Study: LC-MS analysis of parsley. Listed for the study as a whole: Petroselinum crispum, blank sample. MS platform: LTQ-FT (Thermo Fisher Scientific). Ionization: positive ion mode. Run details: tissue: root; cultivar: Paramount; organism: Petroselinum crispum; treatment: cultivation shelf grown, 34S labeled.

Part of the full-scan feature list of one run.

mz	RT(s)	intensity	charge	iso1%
573.1765	4511	3.8e4	1	31
682.2180	4511	2.1e4	2	67
477.6070	4513	8.3e4	2	46
600.1361	4513	6.3e4	2	63
203.0341	4513	2.8e4	1	9
735.1921	4513	2.7e4	2	74
355.0782	4513	2.4e4	2	39
341.2512	4513	2.2e4	1	16
547.1627	4513	2.1e4	2	43
469.6210	4513	2.0e4	2	48
592.1499	4516	3.8e4	2	83
532.3028	4518	1.8e4	1	22
476.2779	4520	1.9e4	1	22
751.2376	4522	5.2e4	1	33
678.1757	4522	1.7e4	2	88
711.2449	4524	5.6e4	1	32
391.2597	4524	4.9e4	1	17
373.1288	4524	2.5e4	1	16
323.1281	4527	6.2e4	1	17
435.2497	4527	5.5e4	1	18
767.2117	4527	3.9e4	1	31
355.1182	4527	3.0e4	-	-
341.2512	4527	2.3e4	-	-
231.1019	4527	2.2e4	1	13
598.2611	4534	8.4e4	1	22
518.3256	4539	4.8e4	1	19
956.3531	4539	4.2e4	1	44
658.2826	4544	9.1e4	1	24
341.2515	4544	2.3e4	-	-
661.3811	4547	1.1e5	1	29
499.3277	4547	7.7e4	1	21
355.2851	4547	6.9e4	1	19
701.3747	4547	2.1e4	1	19
517.3391	4547	1.6e4	1	17
382.1869	4549	5.6e4	1	14
387.1424	4549	4.9e4	1	12
403.1165	4549	2.8e4	1	12
265.1076	4549	1.7e4	1	9
624.2777	4560	9.3e4	1	20
459.2226	4564	2.3e4	1	8
473.1591	4569	1.0e5	1	16
679.2623	4569	7.4e4	2	66
896.3612	4569	3.3e4	2	75
435.1930	4569	3.3e4	1	29
417.1994	4569	3.2e4	1	24
891.3840	4569	2.8e4	1	38
907.3570	4569	2.7e4	1	34
888.3765	4569	1.9e4	2	104
815.3691	4572	1.1e5	1	32
462.1629	4572	8.3e4	2	38
457.1852	4572	6.9e4	1	14
519.2725	4572	6.5e4	1	18
671.2756	4572	4.6e4	2	65
851.3909	4572	2.2e4	1	34
440.2087	4572	2.2e4	1	18
505.2569	4572	2.2e4	1	21
874.4072	4572	1.8e4	1	49
702.3623	4574	1.1e5	1	28
956.3564	4574	3.2e4	1	37
474.6903	4574	2.4e4	2	41
1113.4570	4576	1.1e5	1	54
732.3055	4581	5.4e4	1	26
467.1719	4581	2.7e4	1	20
560.2532	4588	3.4e4	2	47
341.2517	4590	2.5e4	1	15
421.2345	4590	2.2e4	1	14
842.4092	4593	2.5e4	1	36
343.2670	4593	2.2e4	-	-
327.2723	4596	2.8e4	-	-
815.2725	4599	8.1e4	1	48
327.0089	4601	1.6e4	-	-
962.3847	4612	1.1e5	1	52
983.3147	4612	9.1e4	1	41
391.1398	4612	7.9e4	1	15
845.3064	4612	3.5e4	1	37
511.1380	4614	1.0e5	1	18
518.3256	4617	8.7e4	1	22
435.2500	4630	3.0e4	1	16
341.2512	4633	2.8e4	-	-
343.2671	4633	2.2e4	-	-
668.2665	4636	3.7e4	1	22
696.4178	4639	5.6e4	1	22
679.3913	4639	3.7e4	1	28
355.2849	4639	2.1e4	1	15
517.3383	4639	1.7e4	1	21
651.1572	4644	2.8e4	1	21
209.1175	4646	2.3e4	-	-
939.3232	4651	4.0e4	1	48
194.0939	4657	5.6e4	1	7
209.1174	4657	3.7e4	1	8
435.2497	4659	2.5e4	1	19
341.2510	4662	2.4e4	-	-
327.2719	4664	3.3e4	-	-
403.2235	4664	2.7e4	1	15
518.3251	4667	4.8e4	1	15
419.2185	4667	2.3e4	1	15
584.2819	4672	3.2e4	1	18
700.3460	4675	2.1e4	1	28
937.3124	4678	3.7e4	1	47
955.5866	4683	8.6e4	1	43
478.2692	4683	1.8e4	1	26
337.2749	4685	7.2e4	1	14
627.1834	4690	1.9e4	1	40
489.1573	4692	3.3e4	1	15
644.2533	4695	3.3e4	1	20
665.1833	4695	1.7e4	1	26
440.2785	4702	4.1e4	1	16
435.2028	4702	2.6e4	1	14
343.2670	4708	2.4e4	-	-
327.2723	4710	3.5e4	1	13
341.2516	4713	2.9e4	1	14
954.3373	4713	2.7e4	1	44
1251.4289	4721	4.4e4	1	57
842.4082	4724	7.2e4	1	38
389.2080	4726	2.2e4	1	12
777.2569	4726	1.8e4	1	32
419.2183	4732	1.0e5	1	18
420.2501	4732	3.9e4	1	13
441.1796	4732	3.0e4	1	17
655.3916	4737	4.1e4	1	23
672.4180	4737	2.5e4	1	22
295.2273	4737	1.9e4	1	15
467.2760	4739	8.5e4	1	18
327.2720	4742	3.4e4	-	-
417.1920	4747	2.9e4	1	16
435.2027	4747	1.7e4	1	14
358.3691	4760	2.6e4	1	15
955.5850	4766	1.2e5	1	45
1060.4666	4769	3.7e4	1	44
478.7474	4784	1.9e4	2	47
343.2671	4787	3.0e4	1	11
435.2501	4790	2.6e4	1	14
533.1818	4792	2.4e4	1	22
826.4134	4792	2.4e4	1	36
371.1133	4792	1.6e4	1	16
374.3636	4795	2.7e4	1	14
341.2515	4798	3.4e4	-	-
1251.4284	4798	3.3e4	1	57
234.1856	4798	1.6e4	1	11
552.2554	4801	3.1e4	1	17
937.3101	4806	2.6e4	1	47
856.4247	4812	3.7e4	1	37
635.4437	4825	2.4e4	1	32
437.2653	4828	7.9e4	1	20
327.2325	4833	4.0e4	1	15
672.4186	4850	1.9e4	1	19
635.4438	4852	4.6e4	1	31
1251.4311	4852	3.1e4	1	59
556.2039	4855	2.1e4	1	21
542.3260	4871	1.7e4	1	18
547.3037	4871	1.6e4	2	49
520.3254	4873	7.4e4	1	36
520.3516	4873	4.6e4	1	23
520.3112	4873	3.7e4	1	33
558.3000	4873	2.2e4	1	18
341.2516	4898	4.1e4	-	-
582.2666	4898	3.2e4	1	21
419.2189	4900	2.7e4	1	15
454.2937	4906	9.8e4	1	16
327.2721	4906	5.2e4	1	15
341.2513	4906	4.1e4	1	15
482.3252	4911	1.1e5	1	18
690.3015	4913	2.2e4	1	18
517.1870	4916	6.8e4	1	26
702.3610	4919	3.8e4	1	23
554.2233	4930	7.6e4	1	22
327.2718	4932	5.1e4	-	-
956.3509	4940	5.8e4	1	44
223.0967	4945	4.2e4	-	-
500.0068	4947	2.2e4	1	24
558.2125	4949	4.0e4	1	32
288.1232	4949	3.6e4	1	15
309.0525	4949	2.3e4	1	15
355.1656	4949	2.0e4	1	22
382.1851	4949	1.6e4	1	22
318.2066	4951	2.6e4	1	22
481.2589	4955	7.4e4	1	25
810.4166	4957	3.8e4	1	38
757.5215	4957	3.6e4	1	43
556.2386	4957	2.2e4	1	33
521.3539	4961	2.6e4	-	-
523.3823	4961	2.1e4	1	26
520.4618	4961	1.8e4	1	27
756.5552	4963	2.4e4	-	-
785.5744	4963	2.0e4	1	23
208.0733	4963	1.8e4	1	15
843.0914	4963	1.7e4	-	-
179.0705	4965	2.2e4	1	16
517.7154	4965	1.8e4	-	-
562.9500	4965	1.7e4	-	-
182.0576	4967	2.4e4	1	11
547.3007	4967	2.4e4	2	48
539.3146	4967	1.7e4	2	50
964.8187	4967	1.6e4	-	-
598.3183	4969	1.0e5	1	21
1039.6765	4969	9.1e4	1	49
194.0940	4969	2.0e4	-	-
234.1128	4969	2.0e4	1	13
651.1569	4969	2.0e4	-	-
962.2379	4969	1.7e4	-	-
840.4292	4971	3.4e4	1	55
451.2489	4973	1.7e4	1	32
433.2381	4975	1.0e5	1	22
327.2718	4977	4.9e4	1	16
241.1590	4977	2.9e4	-	-
302.1835	4977	1.6e4	-	-
625.2083	4979	2.9e4	1	30
245.1539	4981	2.3e4	-	-
245.1540	4987	3.8e4	1	13
243.1747	4992	3.1e4	-	-
403.2100	4994	1.8e4	1	15
398.2544	4997	5.7e4	1	15
412.2703	4997	2.1e4	1	18
419.1840	4997	1.9e4	1	15
303.1959	4999	7.2e4	1	12
284.2014	4999	4.0e4	1	13
344.2225	5002	9.9e4	1	15
243.1747	5002	6.6e4	1	13
326.2120	5002	3.8e4	1	14
956.3526	5004	2.0e4	1	43
329.2231	5009	4.6e4	-	-
454.2830	5009	4.1e4	1	22
341.2514	5009	3.7e4	-	-
382.1860	5009	2.2e4	1	17
907.5826	5011	7.0e4	1	32
503.1715	5019	8.0e4	1	28
329.2230	5019	7.0e4	1	13
181.1339	5021	1.8e4	-	-
181.1338	5032	2.3e4	1	7
327.2720	5034	5.7e4	-	-
343.2276	5051	4.4e4	1	15
492.2609	5059	3.1e4	1	19
480.3098	5061	5.9e4	1	14
625.2087	5066	1.0e5	1	36
578.3607	5079	2.0e4	1	26
449.2676	5089	3.6e4	1	17
301.1076	5092	1.8e4	1	11
645.4384	5102	5.4e4	1	28
343.2254	5102	1.7e4	-	-
359.2338	5109	3.9e4	1	17
707.4539	5109	3.3e4	1	42
791.5003	5112	3.5e4	1	36
723.4276	5112	2.2e4	1	38
712.4317	5112	1.6e4	2	103
883.5489	5112	1.6e4	2	94
685.4470	5114	2.8e4	1	44
417.2394	5120	1.7e4	1	20
257.1540	5120	1.7e4	1	18
549.3333	5124	4.2e4	1	29
207.1018	5127	1.9e4	-	-
341.2511	5129	1.7e4	1	19
286.2167	5132	3.0e4	1	15
301.1071	5134	3.3e4	-	-
176.0833	5134	1.7e4	1	13
489.3731	5136	4.2e4	1	29
233.0446	5136	3.5e4	-	-
207.1018	5136	3.3e4	1	12
433.2740	5141	3.7e4	1	25
534.3641	5141	3.2e4	1	26
377.1961	5141	1.9e4	1	17
533.3264	5143	3.9e4	1	30
499.3272	5145	1.9e4	1	18
232.0368	5147	2.1e4	-	-
301.0977	5152	2.1e4	-	-
498.6301	5156	8.4e4	1	40
332.1494	5156	5.2e4	1	15
385.1761	5156	4.1e4	1	19
612.1921	5156	3.4e4	2	90
318.1338	5156	2.6e4	1	16
513.2488	5156	2.4e4	1	30
233.0406	5156	2.2e4	-	-
483.0621	5156	1.7e4	1	21
339.0631	5159	5.3e4	1	15
627.6686	5159	4.7e4	-	-
613.3920	5159	4.5e4	1	33
639.1628	5159	4.2e4	1	33
232.0368	5159	4.0e4	1	28
627.3716	5159	3.0e4	1	34
1069.8357	5159	2.0e4	1	65
623.1893	5159	2.0e4	1	42
826.4111	5161	2.4e4	1	35
517.7159	5161	1.7e4	-	-
562.9495	5161	1.6e4	-	-
618.2332	5163	1.1e5	1	35
499.1319	5163	4.2e4	2	79
630.1642	5163	3.0e4	2	57
742.1354	5163	1.9e4	1	44
346.1651	5165	1.8e4	-	-
419.2067	5175	1.0e5	1	20
496.3403	5182	1.2e5	1	20
327.2717	5185	6.5e4	1	15
341.2513	5185	2.0e4	1	15
343.2386	5191	2.4e4	-	-
203.0340	5191	1.8e4	-	-
433.2229	5201	2.7e4	1	18
568.1467	5205	9.9e4	2	64
695.2066	5205	3.9e4	2	81
585.2153	5205	1.8e4	2	65
560.1610	5207	1.0e5	2	70
453.6151	5207	5.3e4	2	53
545.3647	5207	5.0e4	1	34
567.6488	5207	2.1e4	-	-
597.3626	5207	2.1e4	1	33
552.1723	5207	1.8e4	2	89
1069.8401	5207	1.8e4	1	60
787.5320	5209	6.7e4	1	53
562.6873	5209	1.9e4	-	-
583.3851	5211	6.6e4	1	28
501.3019	5211	3.6e4	-	-
271.0999	5211	3.6e4	-	-
581.5536	5211	3.1e4	-	-
541.1881	5211	2.8e4	-	-
649.9692	5211	2.8e4	-	-
757.5223	5211	2.7e4	-	-
480.4156	5211	2.2e4	-	-
832.6673	5211	2.2e4	-	-
785.5765	5211	2.1e4	-	-
441.9832	5211	1.6e4	-	-
604.4786	5215	2.5e4	1	50
743.4710	5217	2.2e4	-	-
768.5061	5218	5.7e4	-	-
599.3717	5218	5.2e4	-	-
769.5219	5218	3.7e4	-	-
737.4257	5218	3.0e4	-	-
381.0154	5218	2.7e4	-	-
271.0934	5220	7.7e4	1	17
526.3555	5220	3.2e4	-	-
525.3544	5220	2.8e4	-	-
530.2928	5220	2.7e4	-	-
829.5947	5220	1.8e4	-	-
763.5349	5221	1.2e5	-	-
387.2335	5221	7.7e4	1	31
581.5391	5221	7.3e4	-	-
427.1921	5221	7.2e4	1	30
843.0914	5221	6.7e4	-	-
690.5720	5221	6.7e4	-	-
552.4566	5221	6.5e4	-	-
526.1549	5221	6.3e4	-	-
649.9528	5221	6.2e4	-	-
1005.7027	5221	5.1e4	-	-
480.4032	5221	5.0e4	-	-
955.6880	5221	4.5e4	-	-
736.6014	5221	4.2e4	-	-
1155.8289	5221	4.1e4	1	76
745.5468	5221	3.9e4	-	-
513.2665	5221	3.9e4	1	39
900.6012	5221	3.8e4	-	-
789.2130	5221	3.7e4	-	-
267.1946	5221	3.6e4	-	-
244.1785	5221	3.4e4	-	-
1104.8874	5221	3.3e4	-	-
847.0610	5221	3.1e4	-	-
841.1205	5221	3.0e4	-	-
674.4797	5221	2.9e4	-	-
671.4585	5221	2.8e4	2	88
710.4741	5221	2.7e4	-	-
839.1592	5221	2.6e4	-	-
897.6534	5221	2.6e4	-	-
849.9256	5221	2.4e4	-	-
841.5304	5221	2.4e4	1	67
518.3372	5221	2.3e4	-	-
359.2384	5221	2.2e4	-	-
1046.7342	5221	2.2e4	-	-
727.2679	5221	2.1e4	-	-
517.4676	5221	2.0e4	-	-
840.1385	5221	1.9e4	-	-
669.3611	5221	1.9e4	-	-
1010.6439	5221	1.9e4	-	-
991.7091	5221	1.6e4	-	-
1022.7320	5223	1.1e5	1	79
471.2707	5223	9.2e4	1	32
1004.7214	5223	8.7e4	1	45
882.5892	5223	8.4e4	1	56
613.8547	5223	8.2e4	-	-
562.9497	5223	7.8e4	-	-
517.7157	5223	7.7e4	-	-
1084.7372	5223	7.7e4	1	38
622.4084	5223	7.0e4	1	39
552.4660	5223	6.9e4	-	-
649.9605	5223	6.4e4	-	-
690.5829	5223	6.3e4	-	-
731.5276	5223	5.8e4	-	-
526.1614	5223	5.8e4	-	-
809.5677	5223	5.5e4	1	61
673.2180	5223	5.3e4	-	-
469.3399	5223	5.3e4	-	-
797.5351	5223	4.8e4	1	61
675.7465	5223	4.7e4	-	-
677.0179	5223	4.6e4	-	-
563.8318	5223	4.6e4	-	-
409.2378	5223	4.1e4	-	-
736.6155	5223	4.1e4	-	-
973.6963	5223	3.9e4	-	-
556.3689	5223	3.8e4	-	-
502.2431	5223	3.8e4	-	-
441.9768	5223	3.7e4	-	-
520.7125	5223	3.5e4	-	-
759.5046	5223	3.5e4	-	-
731.4519	5223	3.4e4	-	-
642.4260	5223	3.3e4	-	-
